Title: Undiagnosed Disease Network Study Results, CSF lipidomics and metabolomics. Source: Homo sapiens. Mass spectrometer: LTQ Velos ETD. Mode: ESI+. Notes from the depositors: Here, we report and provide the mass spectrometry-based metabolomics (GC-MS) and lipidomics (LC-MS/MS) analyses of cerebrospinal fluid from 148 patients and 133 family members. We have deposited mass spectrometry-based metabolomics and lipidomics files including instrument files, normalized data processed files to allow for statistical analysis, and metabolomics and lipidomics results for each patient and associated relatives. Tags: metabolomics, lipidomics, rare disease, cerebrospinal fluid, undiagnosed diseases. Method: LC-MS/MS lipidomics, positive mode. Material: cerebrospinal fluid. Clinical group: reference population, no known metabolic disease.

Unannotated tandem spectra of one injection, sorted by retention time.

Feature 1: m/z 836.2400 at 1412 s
280.991: 0.16; 282.016: 0.11; 282.989: 0.19; 355.017: 0.45; 356.037: 0.46; 356.992: 1.00; 358.026: 0.36; 359.017: 0.31; 431.021: 0.10; 505.076: 0.13; 507.101: 0.13; 776.559: 0.41; 777.558: 0.21; 818.955: 0.22

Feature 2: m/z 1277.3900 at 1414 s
633.300: 0.30; 670.523: 0.50; 708.566: 0.34; 920.525: 0.60; 996.060: 0.49; 1088.805: 0.39; 1130.890: 0.25; 1196.016: 0.44; 1218.951: 0.42; 1224.688: 0.28; 1226.114: 1.00; 1238.876: 0.25; 1241.391: 0.34; 1259.386: 0.29

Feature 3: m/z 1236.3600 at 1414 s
341.161: 0.19; 355.125: 0.17; 429.095: 0.26; 431.199: 0.18; 503.090: 0.31; 1091.878: 0.15; 1103.005: 0.18; 1125.640: 0.29; 1151.306: 0.47; 1176.482: 0.21; 1185.611: 0.16; 1186.553: 0.22; 1187.231: 1.00; 1201.260: 0.52

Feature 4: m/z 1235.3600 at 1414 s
341.070: 0.10; 355.090: 0.10; 428.909: 0.29; 430.040: 0.15; 504.175: 0.08; 730.767: 0.08; 1090.532: 0.07; 1092.921: 0.15; 1118.914: 0.10; 1149.818: 0.08; 1177.698: 0.23; 1185.100: 0.11; 1186.204: 1.00; 1200.145: 0.41

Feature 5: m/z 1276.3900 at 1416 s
585.287: 0.26; 625.032: 0.23; 890.355: 0.20; 1063.153: 0.23; 1066.738: 0.39; 1170.668: 0.29; 1203.974: 0.43; 1216.399: 0.20; 1218.654: 0.70; 1225.846: 0.22; 1240.131: 0.20; 1241.165: 0.69; 1257.750: 1.00; 1259.060: 0.69

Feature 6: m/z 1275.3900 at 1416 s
637.280: 0.27; 1110.843: 0.49; 1157.476: 0.46; 1189.820: 0.41; 1190.684: 0.45; 1201.647: 0.47; 1214.844: 0.67; 1216.941: 0.89; 1217.575: 0.88; 1224.892: 0.38; 1231.687: 0.40; 1239.785: 0.96; 1256.740: 0.48; 1258.017: 1.00

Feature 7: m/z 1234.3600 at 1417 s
355.089: 0.43; 429.137: 0.44; 1091.064: 0.39; 1091.969: 0.67; 1118.813: 0.33; 1148.926: 0.46; 1149.718: 0.60; 1173.940: 0.86; 1174.878: 0.30; 1176.876: 0.40; 1184.689: 0.31; 1185.412: 1.00; 1198.983: 0.28; 1216.628: 0.35

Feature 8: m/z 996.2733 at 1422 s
237.007: 1.00; 238.028: 0.26; 311.060: 0.15; 312.143: 0.06; 355.052: 0.12; 356.031: 0.08; 371.072: 0.10; 385.125: 0.06; 429.086: 0.08; 430.169: 0.06; 445.022: 0.07; 459.071: 0.05; 607.113: 0.06; 608.241: 0.06

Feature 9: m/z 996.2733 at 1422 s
237.047: 1.00; 280.966: 0.07; 311.061: 0.17; 340.966: 0.06; 355.011: 0.15; 371.009: 0.12; 385.006: 0.08; 429.014: 0.13; 445.026: 0.08; 459.068: 0.07; 503.027: 0.09; 533.075: 0.06; 607.018: 0.09; 681.145: 0.06

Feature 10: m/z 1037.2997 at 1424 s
402.166: 0.14; 403.212: 0.07; 727.451: 0.10; 728.454: 0.18; 731.478: 0.09; 755.482: 0.42; 756.479: 1.00; 757.480: 0.35

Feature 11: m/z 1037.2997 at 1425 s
402.229: 0.15; 727.587: 0.16; 728.524: 0.06; 755.566: 1.00; 756.552: 0.38

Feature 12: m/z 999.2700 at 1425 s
223.064: 0.06; 237.080: 1.00; 238.080: 0.40; 239.076: 0.26; 240.077: 0.05; 311.099: 0.04

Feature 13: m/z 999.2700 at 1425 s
237.066: 1.00; 237.995: 0.42; 239.004: 0.34; 240.047: 0.08; 311.166: 0.10; 313.070: 0.09; 355.138: 0.08; 356.066: 0.09; 372.142: 0.08; 373.083: 0.07; 430.098: 0.09; 446.293: 0.06; 505.144: 0.07; 966.211: 0.07

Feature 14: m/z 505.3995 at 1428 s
253.043: 0.37; 281.127: 0.35; 283.086: 0.30; 343.116: 0.19; 402.064: 0.15; 407.282: 0.50; 417.173: 0.20; 420.144: 0.31; 445.319: 0.26; 447.184: 0.24; 448.387: 0.16; 487.424: 0.88; 488.322: 0.82; 496.785: 1.00

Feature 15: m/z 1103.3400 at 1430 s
99.917: 0.06; 102.967: 0.06; 127.118: 0.06; 186.158: 0.07; 223.063: 0.11; 231.259: 0.08; 237.080: 1.00; 238.080: 0.41; 239.076: 0.20; 453.957: 0.07; 484.316: 0.08; 545.596: 0.07; 668.931: 0.07; 984.046: 0.08

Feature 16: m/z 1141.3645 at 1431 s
712.795: 0.22; 740.462: 0.52; 794.630: 0.45; 797.611: 1.00; 872.384: 0.46; 967.930: 0.36; 1037.380: 0.45; 1057.551: 0.45; 1084.233: 0.47; 1084.933: 0.18; 1085.636: 0.65; 1096.172: 0.22; 1102.651: 0.47; 1125.306: 0.27

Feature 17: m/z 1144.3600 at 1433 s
533.198: 0.11; 798.609: 0.14; 910.757: 0.12; 916.769: 0.19; 933.766: 0.06; 1084.867: 0.19; 1086.922: 0.69; 1087.788: 0.24; 1089.038: 0.13; 1092.745: 0.09; 1098.120: 0.09; 1108.141: 0.42; 1126.801: 0.31; 1144.347: 1.00

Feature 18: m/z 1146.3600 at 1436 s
805.543: 0.14; 968.579: 0.17; 994.380: 0.18; 1014.623: 0.14; 1056.058: 0.15; 1060.568: 0.36; 1061.802: 0.76; 1086.732: 0.40; 1087.880: 0.56; 1088.762: 1.00; 1109.099: 0.14; 1110.792: 0.19; 1127.811: 0.15; 1128.555: 0.16

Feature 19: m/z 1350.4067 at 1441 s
901.685: 0.38; 1052.806: 0.47; 1067.706: 0.41; 1189.719: 0.62; 1265.624: 0.45; 1266.714: 0.43; 1297.727: 0.42; 1298.913: 0.67; 1300.053: 1.00; 1306.303: 0.46; 1307.149: 0.45; 1313.640: 0.68; 1332.691: 1.00; 1333.516: 0.39

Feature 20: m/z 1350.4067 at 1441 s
803.605: 0.77; 815.953: 0.48; 935.776: 0.46; 1149.284: 0.63; 1198.681: 0.70; 1234.842: 0.53; 1264.694: 0.97; 1269.446: 0.47; 1290.724: 0.60; 1291.667: 1.00; 1300.213: 0.48; 1303.463: 0.41; 1304.063: 0.42; 1331.921: 0.63

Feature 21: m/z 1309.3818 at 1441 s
356.062: 0.16; 429.088: 0.19; 503.384: 0.15; 505.165: 0.20; 780.903: 0.13; 1224.911: 0.15; 1225.825: 0.24; 1249.882: 0.23; 1259.507: 0.22; 1260.627: 0.39; 1261.376: 1.00; 1275.026: 0.31; 1275.647: 0.14; 1292.760: 0.13

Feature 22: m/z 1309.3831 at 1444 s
341.074: 0.12; 342.010: 0.12; 355.048: 0.35; 356.921: 0.12; 429.027: 0.36; 430.033: 0.29; 503.209: 0.14; 504.153: 0.41; 1224.658: 0.24; 1250.987: 0.21; 1251.669: 0.17; 1259.946: 1.00; 1274.228: 0.19; 1291.753: 0.16

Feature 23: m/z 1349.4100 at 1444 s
752.484: 0.52; 1031.605: 0.64; 1116.809: 0.48; 1232.704: 0.86; 1263.723: 1.00; 1264.758: 0.76; 1280.660: 0.66; 1288.660: 0.59; 1290.001: 0.70; 1303.699: 0.66; 1310.689: 0.94; 1312.954: 0.60; 1313.932: 0.69; 1331.853: 0.96

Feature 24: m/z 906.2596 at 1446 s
147.066: 0.21; 149.045: 0.43; 221.085: 0.80; 225.043: 0.32; 267.000: 0.20; 281.052: 0.64; 285.010: 0.26; 299.062: 0.29; 341.019: 1.00; 355.071: 0.98; 359.029: 0.49; 400.985: 0.22; 415.038: 0.21; 429.089: 0.27

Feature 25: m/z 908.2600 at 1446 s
147.066: 0.30; 149.045: 0.58; 221.085: 1.00; 225.043: 0.43; 281.052: 0.60; 341.018: 0.89; 342.018: 0.38; 343.016: 0.48; 355.071: 0.92; 356.071: 0.45; 357.068: 0.50; 359.029: 0.39; 361.027: 0.24; 429.089: 0.24

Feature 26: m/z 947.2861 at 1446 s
128.964: 0.21; 158.093: 0.25; 181.198: 0.18; 184.074: 1.00; 233.932: 0.23; 577.807: 0.21; 623.271: 0.27; 656.027: 0.24; 845.054: 0.20; 889.612: 0.36

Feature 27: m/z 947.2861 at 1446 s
634.161: 0.16; 681.317: 0.24; 709.648: 0.22; 852.522: 0.20; 865.719: 0.20; 888.112: 0.58; 888.885: 0.17; 889.692: 0.65; 897.580: 0.26; 910.878: 0.50; 911.730: 0.69; 928.683: 1.00; 929.850: 0.43; 930.658: 0.21

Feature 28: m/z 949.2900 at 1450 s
341.274: 0.11; 650.295: 0.15; 651.244: 0.20; 837.802: 0.23; 863.822: 0.28; 889.817: 0.28; 890.556: 0.21; 891.829: 0.20; 910.465: 0.11; 912.002: 0.23; 913.882: 1.00; 930.857: 0.16; 931.890: 0.55; 932.854: 0.34

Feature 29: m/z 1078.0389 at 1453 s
120.966: 0.42; 209.781: 0.42; 250.881: 0.47; 281.907: 0.41; 302.834: 0.53; 348.960: 0.49; 635.539: 0.78; 653.686: 0.60; 733.518: 1.00; 890.399: 0.44; 932.601: 0.45

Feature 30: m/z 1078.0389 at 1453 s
465.468: 0.12; 466.506: 0.09; 467.433: 0.04; 635.597: 0.17; 709.427: 0.05; 731.658: 0.12; 732.523: 0.24; 733.602: 1.00; 734.674: 0.08; 1000.854: 0.04; 1030.780: 0.06; 1059.822: 0.11; 1060.772: 0.16

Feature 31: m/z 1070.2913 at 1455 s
237.026: 1.00; 238.030: 0.21; 281.096: 0.08; 311.108: 0.18; 355.041: 0.23; 371.116: 0.12; 385.130: 0.08; 429.170: 0.16; 430.135: 0.10; 534.080: 0.10; 607.204: 0.09; 756.225: 0.09; 1011.844: 0.08; 1038.294: 0.14

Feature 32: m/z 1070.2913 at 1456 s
237.061: 1.00; 267.007: 0.10; 281.096: 0.09; 311.090: 0.20; 341.089: 0.09; 355.156: 0.27; 371.142: 0.14; 385.247: 0.08; 429.130: 0.14; 459.178: 0.07; 503.089: 0.15; 607.176: 0.13; 681.320: 0.09; 1037.299: 0.12

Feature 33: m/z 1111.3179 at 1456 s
503.211: 0.13; 521.264: 0.27; 755.438: 0.11; 767.487: 0.20; 771.535: 0.15; 784.480: 0.25; 798.954: 0.12; 830.626: 0.26; 1052.901: 0.26; 1074.936: 1.00; 1077.825: 0.13; 1080.182: 0.23; 1093.893: 0.23; 1094.888: 0.15

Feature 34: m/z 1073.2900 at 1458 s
237.105: 1.00; 238.074: 0.43; 239.154: 0.48; 281.146: 0.19; 311.115: 0.19; 313.082: 0.11; 356.146: 0.17; 357.113: 0.14; 371.060: 0.10; 373.222: 0.11; 446.164: 0.11; 534.049: 0.11; 684.205: 0.14; 1040.349: 0.13

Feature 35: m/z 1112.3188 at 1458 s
368.320: 0.29; 501.257: 0.27; 683.334: 0.29; 725.547: 0.40; 786.753: 0.56; 814.792: 0.28; 943.429: 0.29; 952.918: 0.41; 1051.251: 0.32; 1056.749: 0.72; 1057.525: 0.33; 1074.868: 1.00; 1075.859: 0.84; 1076.874: 0.86

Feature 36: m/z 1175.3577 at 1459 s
163.059: 0.05; 207.069: 0.04; 237.080: 1.00; 238.080: 0.22; 239.076: 0.10; 311.097: 0.04

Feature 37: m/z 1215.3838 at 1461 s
638.115: 0.96; 771.543: 0.41; 789.695: 0.47; 834.884: 0.20; 930.868: 1.00; 1116.685: 0.24; 1158.064: 0.39; 1161.085: 0.66; 1168.800: 0.42; 1187.500: 0.39; 1199.145: 0.17

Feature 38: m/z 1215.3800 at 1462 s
564.582: 0.47; 772.868: 0.26; 1016.659: 0.25; 1083.767: 0.41; 1095.728: 0.43; 1097.793: 0.42; 1101.888: 0.43; 1130.174: 0.88; 1153.693: 0.33; 1154.873: 1.00; 1155.669: 0.35; 1177.917: 0.25; 1179.324: 0.56; 1186.725: 0.80

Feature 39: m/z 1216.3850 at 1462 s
712.780: 0.22; 1038.079: 0.26; 1057.533: 0.39; 1088.715: 0.28; 1100.872: 0.34; 1101.564: 0.45; 1102.198: 0.50; 1130.437: 0.40; 1133.127: 0.62; 1159.963: 0.49; 1161.000: 0.51; 1193.000: 0.26; 1199.999: 1.00; 1200.832: 0.38

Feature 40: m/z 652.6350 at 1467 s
386.466: 0.12; 549.055: 0.10; 565.420: 0.10; 568.107: 0.12; 579.545: 0.10; 591.224: 0.09; 592.514: 0.14; 593.550: 0.14; 594.509: 0.37; 595.305: 0.10; 596.207: 0.20; 633.855: 0.21; 634.610: 1.00; 635.470: 0.89

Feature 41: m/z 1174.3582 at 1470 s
904.251: 0.05; 1091.030: 0.05; 1125.572: 0.28; 1126.348: 1.00; 1157.899: 0.04

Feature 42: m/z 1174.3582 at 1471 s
903.265: 0.06; 1116.813: 0.05; 1124.217: 0.14; 1125.321: 1.00

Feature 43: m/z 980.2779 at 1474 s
147.066: 0.26; 149.045: 0.53; 207.033: 0.21; 221.085: 0.85; 225.044: 0.38; 267.000: 0.18; 281.052: 1.00; 285.010: 0.21; 299.063: 0.48; 341.019: 0.93; 355.071: 0.80; 359.030: 0.47; 415.038: 0.39; 429.090: 0.20

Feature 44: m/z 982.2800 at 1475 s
147.066: 0.36; 149.045: 0.71; 221.085: 1.00; 225.043: 0.44; 281.052: 1.00; 282.052: 0.35; 299.063: 0.48; 341.018: 0.79; 342.019: 0.38; 343.017: 0.34; 355.071: 0.67; 356.071: 0.31; 357.068: 0.31; 359.029: 0.40

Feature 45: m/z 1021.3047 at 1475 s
311.337: 0.72; 613.682: 0.49; 663.821: 1.00; 719.644: 0.38; 833.566: 0.34; 902.263: 0.50; 904.891: 0.60; 935.973: 0.67; 936.842: 0.61; 963.417: 0.43; 982.682: 0.46; 985.809: 0.74; 1002.910: 0.58; 1003.741: 0.89

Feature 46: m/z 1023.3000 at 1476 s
305.136: 0.23; 634.745: 0.35; 862.045: 0.39; 880.738: 0.26; 915.361: 1.00; 933.521: 0.32; 937.523: 0.41; 938.678: 0.34; 959.667: 0.25; 963.744: 0.61; 965.242: 0.69; 994.724: 0.46; 1004.684: 0.49; 1005.854: 0.83

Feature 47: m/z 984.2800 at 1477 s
147.066: 0.46; 149.045: 0.81; 221.085: 0.85; 225.044: 0.43; 281.052: 1.00; 282.052: 0.53; 283.049: 0.58; 299.062: 0.45; 341.019: 0.68; 342.019: 0.49; 343.016: 0.65; 355.071: 0.45; 356.071: 0.40; 357.068: 0.51

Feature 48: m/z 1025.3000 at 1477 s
699.360: 0.36; 836.935: 0.32; 851.917: 0.30; 933.010: 0.24; 964.523: 0.72; 965.804: 1.00; 967.839: 0.32; 968.652: 0.33; 989.009: 0.44; 990.156: 0.43; 995.507: 0.23; 996.926: 0.90; 1006.693: 0.47; 1007.820: 0.58

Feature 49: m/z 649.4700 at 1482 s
348.311: 0.04; 385.252: 0.06; 386.229: 0.10; 441.366: 0.41; 442.335: 1.00; 443.320: 0.39; 591.515: 0.04; 592.476: 0.28; 593.479: 0.25

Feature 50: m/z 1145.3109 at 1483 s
149.044: 0.04; 202.786: 0.04; 223.063: 0.07; 225.850: 0.05; 237.080: 1.00; 238.080: 0.23; 239.077: 0.10; 254.183: 0.05; 311.097: 0.06; 593.939: 0.05; 650.124: 0.04; 1094.217: 0.04; 1108.908: 0.05

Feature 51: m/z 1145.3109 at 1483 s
237.006: 1.00; 238.124: 0.28; 311.096: 0.25; 312.263: 0.14; 341.025: 0.17; 355.037: 0.44; 357.067: 0.19; 371.106: 0.22; 385.214: 0.15; 429.185: 0.28; 430.147: 0.18; 431.136: 0.16; 1097.143: 0.15; 1113.355: 0.23

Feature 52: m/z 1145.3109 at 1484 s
237.081: 1.00; 238.115: 0.25; 311.054: 0.23; 341.048: 0.19; 341.987: 0.14; 355.073: 0.50; 356.132: 0.23; 371.094: 0.20; 429.035: 0.39; 430.073: 0.23; 446.206: 0.15; 608.171: 0.14; 682.330: 0.15; 1112.317: 0.24

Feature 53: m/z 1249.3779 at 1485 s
163.062: 0.06; 221.086: 0.05; 223.063: 0.09; 237.080: 1.00; 238.080: 0.17; 239.076: 0.12; 281.051: 0.05

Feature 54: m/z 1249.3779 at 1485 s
163.061: 0.05; 207.069: 0.05; 221.084: 0.05; 223.064: 0.11; 237.080: 1.00; 238.081: 0.17; 281.054: 0.04; 311.098: 0.07

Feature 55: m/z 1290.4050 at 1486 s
725.508: 0.11; 1126.813: 0.30; 1226.305: 0.24; 1230.645: 0.23; 1231.705: 0.24; 1234.037: 0.21; 1237.575: 0.05; 1239.728: 0.16; 1255.142: 0.20; 1272.841: 1.00

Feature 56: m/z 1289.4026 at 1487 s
527.447: 0.10; 644.552: 0.25; 661.229: 0.10; 940.717: 0.16; 1060.642: 0.11; 1152.106: 0.28; 1174.651: 0.30; 1227.883: 0.37; 1230.828: 0.83; 1232.040: 0.15; 1243.092: 1.00; 1246.823: 0.31; 1256.248: 0.52

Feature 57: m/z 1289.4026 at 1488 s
1033.792: 0.39; 1116.221: 0.38; 1155.289: 0.24; 1170.708: 0.38; 1204.688: 0.69; 1207.535: 0.31; 1227.267: 0.79; 1230.813: 1.00; 1232.073: 0.42; 1243.248: 0.31; 1245.867: 0.53; 1253.374: 0.29; 1256.595: 0.48; 1272.471: 0.22

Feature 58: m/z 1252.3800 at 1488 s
118.892: 0.05; 237.080: 1.00; 238.081: 0.31; 239.077: 0.19; 288.251: 0.05; 309.713: 0.05; 601.573: 0.05; 648.766: 0.05; 754.109: 0.05; 770.195: 0.05; 783.538: 0.05; 804.164: 0.05; 813.135: 0.05; 1110.911: 0.05

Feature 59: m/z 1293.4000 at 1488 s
446.083: 0.42; 905.696: 0.41; 916.521: 0.83; 923.898: 0.40; 956.728: 0.44; 974.590: 0.47; 1155.038: 0.33; 1159.854: 0.34; 1185.353: 0.34; 1216.367: 0.75; 1244.068: 1.00; 1252.978: 0.56; 1256.880: 0.68; 1276.296: 0.46

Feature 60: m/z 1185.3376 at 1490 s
873.442: 0.15; 979.753: 0.14; 1066.012: 0.18; 1067.803: 0.16; 1068.443: 0.24; 1126.035: 1.00; 1128.029: 0.53; 1128.818: 0.18; 1140.051: 0.24; 1148.845: 0.32; 1149.784: 0.27; 1150.688: 0.25; 1167.821: 0.38; 1169.384: 0.30
